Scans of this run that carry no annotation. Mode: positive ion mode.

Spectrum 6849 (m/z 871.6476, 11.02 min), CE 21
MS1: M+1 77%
mz	Abund
98.976	112
100.971	96
157.972	94
161.027	94
184.074	152
209.201	999
266.162	112
272.040	113
390.952	100
433.290	118
797.923	110

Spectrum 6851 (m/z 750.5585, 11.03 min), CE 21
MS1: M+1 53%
mz	Abund
88.112	999
750.558	538

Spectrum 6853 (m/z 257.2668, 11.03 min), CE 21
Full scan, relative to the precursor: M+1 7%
mz	Abund
51.025	7
51.966	7
62.043	10
97.094	8
195.012	24
196.006	12
257.267	999

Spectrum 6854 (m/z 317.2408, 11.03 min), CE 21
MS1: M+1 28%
mz	Abund
61.933	81
83.871	85
102.128	999
147.882	88

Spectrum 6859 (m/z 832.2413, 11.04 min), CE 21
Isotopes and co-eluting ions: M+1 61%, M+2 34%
mz	Abund
158.964	64
177.906	51
184.073	74
221.085	137
239.094	117
259.896	67
268.011	56
270.735	51
281.051	145
299.061	112
308.366	52
355.070	421
415.037	71
429.088	75
532.895	66
735.955	50
832.240	999

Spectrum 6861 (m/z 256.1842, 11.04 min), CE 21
mz	Abund
88.076	7
125.107	7
194.009	56
256.184	999

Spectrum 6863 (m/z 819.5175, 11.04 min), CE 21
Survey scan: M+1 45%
mz	Abund
155.913	554
156.175	999
181.869	577
259.134	470
342.897	507
429.240	804
499.388	468
547.478	520
810.541	654

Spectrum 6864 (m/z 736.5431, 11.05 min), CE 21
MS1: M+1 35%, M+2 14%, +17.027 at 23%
mz	Abund
79.070	25
79.988	24
102.128	25
181.908	25
274.744	25
288.150	23
331.204	26
495.265	56
551.328	64
607.389	124
663.454	145
669.821	28
736.543	999

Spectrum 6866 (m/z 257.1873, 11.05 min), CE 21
mz	Abund
55.081	11
64.951	13
64.953	12
195.012	30
241.073	12
257.188	999

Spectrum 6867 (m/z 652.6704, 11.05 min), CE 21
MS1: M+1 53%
mz	Abund
88.112	999
107.931	71
107.967	73
109.973	67
129.977	80
528.332	85
565.565	161
625.009	78
652.669	378

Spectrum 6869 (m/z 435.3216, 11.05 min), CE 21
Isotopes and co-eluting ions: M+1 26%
mz	Abund
60.898	806
92.087	782
166.182	999
196.177	854

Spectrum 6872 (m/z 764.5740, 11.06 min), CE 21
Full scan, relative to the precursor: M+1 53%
mz	Abund
102.128	999
663.450	20
764.574	356

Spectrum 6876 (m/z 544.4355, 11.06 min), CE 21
mz	Abund
119.092	489
135.080	668
158.964	999
197.783	555
382.034	533
404.718	496

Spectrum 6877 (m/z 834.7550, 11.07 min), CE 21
mz	Abund
120.029	193
122.085	180
149.045	183
172.170	578
195.800	166
265.799	197
299.062	396
355.071	475
356.072	376
357.067	431
415.038	216
567.179	251
747.487	999
834.750	764

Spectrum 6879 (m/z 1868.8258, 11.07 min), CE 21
mz	Abund
213.799	921
303.343	926
1279.899	999

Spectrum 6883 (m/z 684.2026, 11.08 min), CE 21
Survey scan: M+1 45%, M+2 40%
mz	Abund
73.047	55
113.047	40
143.016	50
221.084	80
227.984	36
233.152	38
239.095	73
281.052	36
299.061	46
341.018	120
355.070	252
359.028	219
429.090	269
684.203	999

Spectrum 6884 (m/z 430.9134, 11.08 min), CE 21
mz	Abund
60.081	86
64.977	90
73.047	28
76.933	28
83.107	31
98.984	47
120.126	31
158.964	999
277.715	28
294.940	42
430.915	205

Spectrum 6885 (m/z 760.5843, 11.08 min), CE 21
mz	Abund
149.045	62
158.964	60
167.055	46
184.073	999
188.115	43
281.051	98
299.062	159
300.062	61
301.059	91
341.017	41
355.070	60
357.070	52
361.028	49
417.034	75
430.090	45
431.088	57
505.107	45
760.584	724

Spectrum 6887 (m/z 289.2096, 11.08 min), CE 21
mz	Abund
56.922	117
68.023	131
80.075	128
82.077	157
88.112	999
94.048	131
128.060	129
158.964	152
247.165	123
261.916	127

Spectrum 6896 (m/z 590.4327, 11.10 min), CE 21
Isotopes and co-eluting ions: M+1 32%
mz	Abund
102.128	999
131.950	180
172.878	175
200.028	189
255.788	171
398.927	214
590.430	246

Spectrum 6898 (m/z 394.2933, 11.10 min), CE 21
mz	Abund
60.936	432
86.950	641
87.034	444
103.987	453
119.838	475
123.162	422
150.027	615
202.256	445
209.117	999
239.026	505
249.918	430
271.768	577

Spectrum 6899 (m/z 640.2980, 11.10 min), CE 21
mz	Abund
102.128	999
103.131	223
360.779	136
468.879	177
474.958	143
481.107	144
538.538	214
586.280	157
624.971	150

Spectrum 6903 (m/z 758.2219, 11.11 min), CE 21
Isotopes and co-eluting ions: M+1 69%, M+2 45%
mz	Abund
149.045	67
167.055	31
184.073	131
221.084	88
225.042	43
239.095	55
281.050	115
299.062	287
341.019	68
344.977	28
355.043	22
355.070	125
359.028	156
415.037	117
429.089	122
503.108	145
758.221	999

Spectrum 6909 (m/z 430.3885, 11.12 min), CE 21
mz	Abund
60.081	106
64.977	126
98.984	43
158.964	999
310.074	31
378.358	35
430.389	60

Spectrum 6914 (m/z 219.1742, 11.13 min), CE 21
mz	Abund
56.013	21
107.070	19
114.990	19
140.912	19
177.091	19
219.174	999

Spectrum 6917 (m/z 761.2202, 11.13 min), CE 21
mz	Abund
158.964	71
184.073	999
185.077	62
266.945	33
289.280	28
299.062	36
343.013	51
418.996	31
761.220	357

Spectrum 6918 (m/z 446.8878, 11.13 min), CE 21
mz	Abund
149.024	313
174.938	536
203.085	999
284.008	201

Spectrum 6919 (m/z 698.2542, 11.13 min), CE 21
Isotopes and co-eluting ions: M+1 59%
mz	Abund
221.084	475
225.044	283
236.886	199
239.095	387
244.202	207
279.757	227
283.322	240
295.103	347
299.062	244
369.122	389
481.984	240
563.945	266
698.252	999

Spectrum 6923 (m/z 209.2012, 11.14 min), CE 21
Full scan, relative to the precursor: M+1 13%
mz	Abund
149.023	43
167.034	8
209.201	999

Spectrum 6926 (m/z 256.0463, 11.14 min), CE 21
mz	Abund
88.076	81
125.107	73
194.009	629
256.046	999

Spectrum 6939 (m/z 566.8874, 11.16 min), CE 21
mz	Abund
88.112	322
94.129	357
149.843	326
158.964	756
281.294	346
282.279	999
282.298	682
283.283	719
299.306	813
300.310	604
310.310	784
310.330	417
311.314	736
328.341	677
345.731	330
394.994	301
430.914	928
507.202	329

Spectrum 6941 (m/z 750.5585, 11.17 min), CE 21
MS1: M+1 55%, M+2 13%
mz	Abund
88.112	999
607.392	21
750.558	590

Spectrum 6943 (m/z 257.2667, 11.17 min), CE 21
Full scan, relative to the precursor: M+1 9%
mz	Abund
103.895	8
116.875	9
195.013	26
196.005	15
257.267	999

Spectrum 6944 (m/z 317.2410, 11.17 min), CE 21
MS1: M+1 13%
mz	Abund
81.971	91
88.900	97
102.128	999
108.116	112
161.183	116
166.032	90
293.195	88
299.160	123

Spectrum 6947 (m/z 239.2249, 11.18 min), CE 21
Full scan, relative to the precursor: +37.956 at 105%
mz	Abund
98.879	86
102.128	999
121.157	89

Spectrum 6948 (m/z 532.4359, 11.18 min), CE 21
mz	Abund
142.123	999
199.255	332
225.893	295
276.797	292
287.724	251
312.076	248
363.130	288

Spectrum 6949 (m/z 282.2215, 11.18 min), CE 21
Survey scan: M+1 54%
mz	Abund
266.912	38
268.944	40
270.930	36
282.222	999

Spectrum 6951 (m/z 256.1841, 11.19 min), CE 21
mz	Abund
125.107	7
194.009	48
256.184	999

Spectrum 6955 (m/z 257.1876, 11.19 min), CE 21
mz	Abund
53.008	12
115.046	11
132.118	12
195.013	36
257.188	999

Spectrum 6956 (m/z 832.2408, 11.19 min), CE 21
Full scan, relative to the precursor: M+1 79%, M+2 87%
mz	Abund
92.889	55
129.864	58
170.190	92
220.033	69
221.084	109
225.044	63
231.229	59
239.095	77
281.032	62
281.050	111
299.062	223
335.912	62
355.069	565
359.029	95
415.036	178
429.089	115
539.290	54
832.240	999

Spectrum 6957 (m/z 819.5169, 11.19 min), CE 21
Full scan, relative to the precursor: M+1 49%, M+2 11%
mz	Abund
156.175	389
158.071	309
265.009	260
276.930	319
357.678	276
519.718	288
547.471	999
548.475	820

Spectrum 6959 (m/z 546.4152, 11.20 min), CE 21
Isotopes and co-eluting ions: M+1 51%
mz	Abund
66.007	387
105.972	400
109.903	378
133.087	456
150.198	435
156.138	999
350.073	394
376.206	447
402.125	424
402.289	371
407.204	417

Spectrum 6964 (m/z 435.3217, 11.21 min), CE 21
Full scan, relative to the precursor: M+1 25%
mz	Abund
80.037	208
98.984	230
199.794	242
292.879	251
435.325	999

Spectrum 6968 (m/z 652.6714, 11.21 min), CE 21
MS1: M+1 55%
mz	Abund
88.112	999
122.056	68
276.192	80
299.794	65
377.016	67
593.603	112
652.676	363

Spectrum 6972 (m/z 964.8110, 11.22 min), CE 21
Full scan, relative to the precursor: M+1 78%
mz	Abund
102.128	999
964.812	354

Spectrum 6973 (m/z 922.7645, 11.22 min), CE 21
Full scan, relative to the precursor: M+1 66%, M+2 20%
mz	Abund
197.081	25
272.022	14
565.357	17
710.368	16
922.765	999

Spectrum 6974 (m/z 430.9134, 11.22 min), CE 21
mz	Abund
52.934	33
59.008	33
60.081	89
64.977	114
98.984	45
104.880	31
105.031	32
150.054	30
151.041	39
158.964	999
292.069	38
302.092	30
430.914	191

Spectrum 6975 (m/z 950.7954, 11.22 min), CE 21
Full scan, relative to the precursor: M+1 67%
mz	Abund
99.820	47
131.228	56
154.627	47
163.831	44
279.229	48
950.795	999

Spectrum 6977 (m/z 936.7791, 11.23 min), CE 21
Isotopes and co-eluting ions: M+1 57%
mz	Abund
104.060	34
115.981	31
203.085	159
288.294	30
697.133	31
936.780	999

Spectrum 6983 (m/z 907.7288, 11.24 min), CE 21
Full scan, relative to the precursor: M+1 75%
mz	Abund
202.022	32
217.249	34
429.087	54
458.441	34
674.906	34
907.729	999

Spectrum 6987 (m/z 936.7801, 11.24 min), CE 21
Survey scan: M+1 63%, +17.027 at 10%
mz	Abund
100.915	828
226.740	908
278.152	866
352.850	850
408.219	999
439.138	863
503.079	842
503.781	944
522.807	922
583.350	864

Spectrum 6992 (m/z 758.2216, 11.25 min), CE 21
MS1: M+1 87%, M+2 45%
mz	Abund
149.045	358
184.073	999
221.085	256
281.052	510
299.062	783
300.063	446
341.018	184
342.017	215
355.070	268
359.029	295
360.028	196
415.037	244
416.037	335
429.089	217
430.089	330
503.107	196
504.109	290
566.320	177

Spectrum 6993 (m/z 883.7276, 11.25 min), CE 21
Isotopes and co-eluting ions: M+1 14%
mz	Abund
197.081	999
198.084	382
226.070	235
247.158	259
302.287	221
393.733	226
436.694	227
510.803	308
638.871	254
671.210	265
883.730	351

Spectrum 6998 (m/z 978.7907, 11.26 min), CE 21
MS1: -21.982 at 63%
mz	Abund
102.128	386
116.107	999
184.073	329
233.224	300
337.690	336
672.917	328
823.239	305
978.786	538

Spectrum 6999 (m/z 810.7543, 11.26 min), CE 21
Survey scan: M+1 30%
mz	Abund
102.100	120
184.074	298
194.133	111
257.038	106
356.131	98
797.748	125
810.753	999

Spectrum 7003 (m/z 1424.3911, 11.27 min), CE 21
mz	Abund
149.045	532
203.085	231
221.084	849
222.085	165
225.043	541
239.095	385
281.051	529
285.009	218
295.103	173
299.062	766
341.018	359
355.070	999
356.072	364
359.028	508
415.036	257
429.088	552
430.090	185
503.107	183

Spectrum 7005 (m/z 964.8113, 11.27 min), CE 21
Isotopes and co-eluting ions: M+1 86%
mz	Abund
102.128	999
103.131	295
198.802	160
264.766	166
461.169	170
516.729	195
893.652	192

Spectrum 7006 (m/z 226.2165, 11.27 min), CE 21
mz	Abund
68.931	23
72.081	25
78.027	25
86.097	57
100.112	41
101.116	33
126.128	84
154.159	71
158.964	25
184.170	42
216.821	24
226.217	999

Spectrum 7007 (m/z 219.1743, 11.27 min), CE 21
mz	Abund
77.033	17
78.894	20
219.174	999

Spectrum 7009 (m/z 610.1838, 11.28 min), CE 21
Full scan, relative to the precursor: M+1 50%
mz	Abund
74.097	102
80.063	125
131.938	101
221.084	211
226.755	91
228.161	92
231.073	105
292.200	93
316.921	89
337.083	96
355.070	999
386.396	97
396.228	89
451.867	90
455.137	93
537.537	244
610.184	990

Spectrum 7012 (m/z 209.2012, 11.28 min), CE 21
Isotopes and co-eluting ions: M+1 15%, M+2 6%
mz	Abund
149.023	39
167.034	5
209.201	999

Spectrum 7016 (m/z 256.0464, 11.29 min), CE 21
mz	Abund
125.107	93
194.009	622
256.046	999

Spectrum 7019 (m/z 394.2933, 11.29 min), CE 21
mz	Abund
64.978	460
129.878	521
149.023	999
150.027	530
151.028	514
160.098	446
185.872	505
209.117	845
365.001	446

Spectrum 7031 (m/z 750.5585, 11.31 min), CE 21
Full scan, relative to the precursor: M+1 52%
mz	Abund
88.112	999
750.558	579

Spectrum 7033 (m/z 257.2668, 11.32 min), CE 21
mz	Abund
74.006	8
88.076	10
195.013	25
196.006	10
220.766	8
257.267	999

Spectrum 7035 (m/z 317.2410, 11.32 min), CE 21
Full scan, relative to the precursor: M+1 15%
mz	Abund
68.057	86
74.942	79
102.128	999
125.128	91
134.058	82
183.837	90

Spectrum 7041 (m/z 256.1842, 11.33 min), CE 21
mz	Abund
88.076	8
125.107	7
194.009	56
256.184	999

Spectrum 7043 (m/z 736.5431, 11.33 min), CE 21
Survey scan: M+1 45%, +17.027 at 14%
mz	Abund
87.898	24
199.936	23
303.246	24
364.779	27
420.353	25
483.192	24
551.328	94
560.176	24
580.729	26
607.391	107
663.455	146
736.542	999

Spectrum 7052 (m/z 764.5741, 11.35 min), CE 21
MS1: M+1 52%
mz	Abund
102.128	999
764.573	355

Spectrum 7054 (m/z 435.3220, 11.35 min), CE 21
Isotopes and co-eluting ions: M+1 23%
mz	Abund
56.065	263
78.908	196
95.110	186
202.026	216
232.244	213
340.781	225
388.001	234
435.327	999

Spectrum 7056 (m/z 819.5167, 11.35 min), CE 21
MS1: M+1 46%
mz	Abund
156.138	750
157.142	609
227.944	711
549.484	999
550.490	916
634.584	836
792.219	747

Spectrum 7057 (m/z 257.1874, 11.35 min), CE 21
mz	Abund
52.021	9
71.099	10
130.949	10
195.013	38
203.071	10
257.187	999

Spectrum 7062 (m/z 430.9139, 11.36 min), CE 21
mz	Abund
60.081	98
64.889	28
64.978	78
69.906	27
88.954	29
98.984	57
158.964	999
361.026	34
430.915	160

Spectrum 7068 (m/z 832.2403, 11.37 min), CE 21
mz	Abund
101.883	53
141.048	65
170.155	55
170.191	107
225.044	54
257.310	49
267.831	49
281.051	84
299.061	151
341.015	54
355.070	644
359.028	71
409.810	49
429.089	81
533.456	57
686.114	58
740.893	56
832.240	999

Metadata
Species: Homo sapiens; human cytomegalovirus
Acquired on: Thermo Orbitrap Exploris 240
Preparation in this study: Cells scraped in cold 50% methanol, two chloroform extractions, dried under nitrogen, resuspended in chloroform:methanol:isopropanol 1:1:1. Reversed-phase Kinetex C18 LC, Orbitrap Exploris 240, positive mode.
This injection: material: cultured primary fibroblast cells; strain: primary human foreskin fibroblasts (HFF); treatment: HCMV infection with phosphonoacetic acid; dose: 100 ug/mL; method: positive mode, reversed phase C18; time: 72 hours post infection
Project: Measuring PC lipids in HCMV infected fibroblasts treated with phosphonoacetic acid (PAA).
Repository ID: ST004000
